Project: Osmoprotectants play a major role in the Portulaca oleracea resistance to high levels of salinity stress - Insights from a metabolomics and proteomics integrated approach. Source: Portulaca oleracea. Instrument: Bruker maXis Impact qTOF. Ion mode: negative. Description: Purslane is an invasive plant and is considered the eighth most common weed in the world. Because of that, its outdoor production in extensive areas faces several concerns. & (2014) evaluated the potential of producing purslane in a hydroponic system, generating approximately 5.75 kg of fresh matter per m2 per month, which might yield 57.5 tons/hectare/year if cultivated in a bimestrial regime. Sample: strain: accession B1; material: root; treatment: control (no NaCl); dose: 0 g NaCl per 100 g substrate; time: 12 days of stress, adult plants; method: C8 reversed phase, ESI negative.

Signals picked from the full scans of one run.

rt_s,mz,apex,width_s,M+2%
4,251.0,1.0e3,3,-
4,895.8,9.6e2,3,-
4,726.9,8.7e2,3,-
5,250.0,2.4e3,4,-
5,589.9,2.3e3,4,-
5,325.2,8.0e2,2,-
5,265.1,7.5e2,1,-
5,997.3,1.4e3,3,-
5,316.9,9.3e4,2,1
5,113.0,8.3e4,4,-
5,384.9,7.1e4,4,-
5,452.9,5.8e4,4,2
5,962.8,4.3e3,2,-
5,895.3,1.7e3,3,-
5,929.3,1.6e3,3,-
5,963.3,1.5e3,3,-
6,249.0,8.8e4,4,-
6,181.0,1.9e4,4,-
6,758.9,2.6e3,2,-
6,520.9,4.5e4,4,3
6,588.9,4.1e4,4,-
6,656.9,2.4e4,3,4
6,792.9,2.1e4,4,-
6,724.9,2.0e4,4,-
6,928.8,1.1e4,3,-
6,996.8,7.3e3,3,-
6,826.9,5.5e3,3,-
6,894.8,5.4e3,3,-
6,207.0,2.5e3,3,-
6,861.3,2.0e3,3,-
6,827.4,1.8e3,3,-
6,590.9,9.8e2,3,-
6,860.8,1.6e4,4,-
6,793.4,1.4e3,3,-
6,759.4,8.7e2,3,-
9,97.0,1.0e3,34,-
9,235.9,7.5e2,2,-
43,235.9,1.7e3,2,-
44,161.0,1.4e3,5,-
44,277.0,9.1e2,2,-
